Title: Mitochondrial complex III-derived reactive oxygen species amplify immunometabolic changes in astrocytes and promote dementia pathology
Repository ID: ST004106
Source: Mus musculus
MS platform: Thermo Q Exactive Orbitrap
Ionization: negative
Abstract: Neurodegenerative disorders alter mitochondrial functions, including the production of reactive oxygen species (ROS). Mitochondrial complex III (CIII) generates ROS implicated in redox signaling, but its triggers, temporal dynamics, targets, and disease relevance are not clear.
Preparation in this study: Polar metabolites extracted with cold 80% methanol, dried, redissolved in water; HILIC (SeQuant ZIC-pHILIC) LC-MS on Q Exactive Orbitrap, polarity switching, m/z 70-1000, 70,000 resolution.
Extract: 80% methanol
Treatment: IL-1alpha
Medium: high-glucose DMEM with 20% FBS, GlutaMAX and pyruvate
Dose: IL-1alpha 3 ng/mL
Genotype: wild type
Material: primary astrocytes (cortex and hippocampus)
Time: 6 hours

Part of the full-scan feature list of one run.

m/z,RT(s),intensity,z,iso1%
313.026,484,2.3e5,1,32
115.021,484,1.8e5,-,-
395.029,484,1.1e5,1,38
162.023,484,7.1e4,-,-
171.947,484,5.6e4,-,-
141.011,484,3.9e4,-,-
146.082,485,2.2e5,-,-
116.972,485,2.0e5,-,-
485.047,485,1.1e5,1,46
592.014,485,5.7e4,-,-
217.020,485,5.0e4,-,-
128.071,485,4.6e4,-,-
228.085,485,4.4e4,-,-
409.014,485,4.2e4,-,-
125.001,485,4.1e4,-,-
653.020,485,4.0e4,-,-
122.025,486,3.0e5,-,-
455.037,486,5.9e4,-,-
531.004,486,5.6e4,-,-
593.011,486,5.0e4,1,47
172.061,486,4.4e4,-,-
568.052,486,4.2e4,-,-
146.046,487,1.0e5,-,-
508.044,487,6.2e4,-,-
318.993,489,4.3e4,-,-
124.040,490,4.0e5,-,-
89.027,490,3.2e5,-,-
116.067,490,4.8e4,-,-
648.070,490,4.4e4,-,-
176.981,491,2.0e5,-,-
624.109,491,4.4e4,1,63
204.087,492,6.5e4,-,-
133.052,492,4.3e4,-,-
101.024,494,3.3e5,-,-
116.067,494,1.4e5,-,-
564.101,494,1.0e5,1,44
542.106,494,7.3e4,1,54
201.033,494,6.5e4,-,-
116.077,494,6.5e4,-,-
138.987,494,4.9e4,-,-
288.094,494,4.5e4,-,-
127.015,495,3.9e5,-,-
482.097,495,2.0e5,1,45
255.132,495,1.4e5,-,-
174.030,495,1.4e5,-,-
138.031,495,5.2e4,-,-
504.092,495,4.3e4,-,-
340.086,496,3.1e5,1,21
400.094,496,2.8e5,1,35
315.141,496,1.2e5,-,-
457.152,496,5.8e4,-,-
122.025,497,3.0e5,-,-
422.089,497,1.2e5,-,-
539.156,497,5.7e4,1,36
436.061,497,4.2e4,1,47
599.165,498,5.2e4,1,50
196.072,498,5.0e4,-,-
176.027,498,4.8e4,-,-
234.038,498,4.2e4,-,-
201.049,500,1.9e5,-,-
119.947,500,1.6e5,-,-
236.060,500,6.3e4,-,-
121.944,500,4.8e4,-,-
313.125,501,5.5e4,-,-
420.073,501,4.9e4,-,-
537.139,501,3.9e4,-,-
256.067,502,4.2e5,1,14
217.083,502,1.4e5,-,-
338.071,502,1.2e5,1,25
116.068,502,1.2e5,-,-
196.059,502,1.2e5,-,-
168.078,502,1.1e5,-,-
398.079,502,9.0e4,1,37
480.082,503,6.7e4,1,51
152.002,503,4.7e4,-,-
201.016,506,1.2e5,-,-
128.029,506,4.2e4,-,-
187.037,507,5.7e4,-,-
267.096,507,3.9e4,-,-
213.013,510,4.5e5,1,7
352.050,510,1.4e5,1,21
201.016,510,1.2e5,-,-
279.059,510,9.7e4,-,-
211.082,510,9.3e4,-,-
185.994,510,6.8e4,-,-
150.017,510,6.7e4,-,-
210.025,510,4.9e4,-,-
114.002,510,4.5e4,-,-
141.011,510,4.0e4,-,-
434.053,510,3.9e4,-,-
270.047,511,3.9e5,1,12
286.003,511,1.1e5,-,-
346.011,511,9.2e4,1,31
412.058,511,8.8e4,1,40
352.037,511,4.9e4,-,-
273.021,511,4.4e4,-,-
368.006,511,4.3e4,-,-
292.029,512,7.3e4,-,-
204.000,513,2.8e5,1,13
143.991,513,2.6e5,-,-
214.021,513,2.3e5,-,-
236.003,513,1.3e5,-,-
152.023,513,6.1e4,-,-
428.014,513,4.0e4,-,-
210.038,515,4.2e5,1,8
485.048,515,1.5e5,-,-
487.046,515,7.6e4,-,-
425.040,516,3.3e5,1,39
236.992,516,3.3e5,-,-
379.003,516,1.9e5,1,39
238.989,516,5.8e4,-,-
155.010,517,1.9e5,-,-
301.026,517,9.0e4,-,-
567.051,517,6.1e4,-,-
346.035,517,5.1e4,-,-
651.021,517,4.9e4,-,-
235.953,517,4.3e4,-,-
568.052,517,4.0e4,-,-
507.042,518,1.5e5,1,40
591.013,518,9.6e4,1,58
237.992,518,4.8e4,-,-
486.050,521,8.7e4,-,-
127.001,522,2.4e5,-,-
194.906,522,2.2e5,-,-
188.010,522,8.9e4,-,-
329.021,522,4.8e4,-,-
269.013,523,6.5e4,-,-
367.028,523,5.8e4,-,-
258.182,523,4.3e4,-,-
262.036,525,4.0e4,-,-
180.033,527,2.4e5,-,-
187.072,528,5.7e5,-,-
146.082,528,1.7e5,-,-
362.132,528,5.4e4,-,-
220.119,530,3.7e5,1,10
485.062,530,9.1e4,-,-
361.007,530,5.2e4,-,-
71.014,532,5.5e5,1,5
134.047,532,3.0e5,-,-
205.052,532,1.1e5,-,-
158.910,532,8.6e4,-,-
171.027,532,4.7e4,-,-
112.922,532,4.5e4,-,-
133.052,532,4.2e4,-,-
132.066,532,4.0e4,-,-
188.076,532,3.9e4,-,-
201.017,533,1.5e5,-,-
322.069,533,9.0e4,-,-
281.107,534,4.6e5,1,15
263.097,534,4.5e5,1,14
308.098,534,2.3e5,1,10
208.119,534,2.1e5,-,-
304.125,534,1.1e5,-,-
324.075,534,1.0e5,-,-
95.014,534,8.7e4,-,-
94.972,534,8.6e4,-,-
446.136,534,7.9e4,-,-
425.190,534,7.2e4,-,-
283.166,534,6.3e4,-,-
528.138,534,3.9e4,-,-
425.177,536,2.6e5,1,27
142.020,536,2.6e5,-,-
85.029,536,1.9e5,-,-
464.239,536,1.8e5,1,27
217.003,536,1.8e5,-,-
346.161,536,8.8e4,-,-
546.228,536,8.2e4,1,41
198.090,536,7.4e4,-,-
319.142,536,7.3e4,-,-
364.146,536,6.9e4,-,-
365.169,536,5.9e4,-,-
203.067,536,5.0e4,-,-
199.072,536,4.9e4,-,-
447.159,536,4.2e4,-,-
321.067,537,5.1e5,-,-
131.035,537,4.9e5,-,-
239.077,537,2.8e5,-,-
149.045,537,2.5e5,-,-
231.036,537,2.3e5,1,17
144.030,537,2.2e5,-,-
259.130,537,1.9e5,-,-
171.015,537,1.7e5,1,22
383.122,537,1.2e5,1,22
213.025,537,1.1e5,-,-
485.198,537,1.1e5,1,39
74.025,537,1.0e5,-,-
567.188,537,9.4e4,1,56
344.072,537,9.3e4,-,-
324.093,537,8.4e4,-,-
507.182,537,6.7e4,-,-
215.043,537,6.4e4,-,-
225.055,537,4.7e4,-,-
463.093,537,4.5e4,-,-
284.051,537,4.5e4,-,-
215.042,537,4.2e4,-,-
141.004,537,4.0e4,-,-
141.023,537,3.9e4,-,-
278.043,538,6.2e4,-,-
426.063,538,5.9e4,-,-
102.028,538,5.8e4,-,-
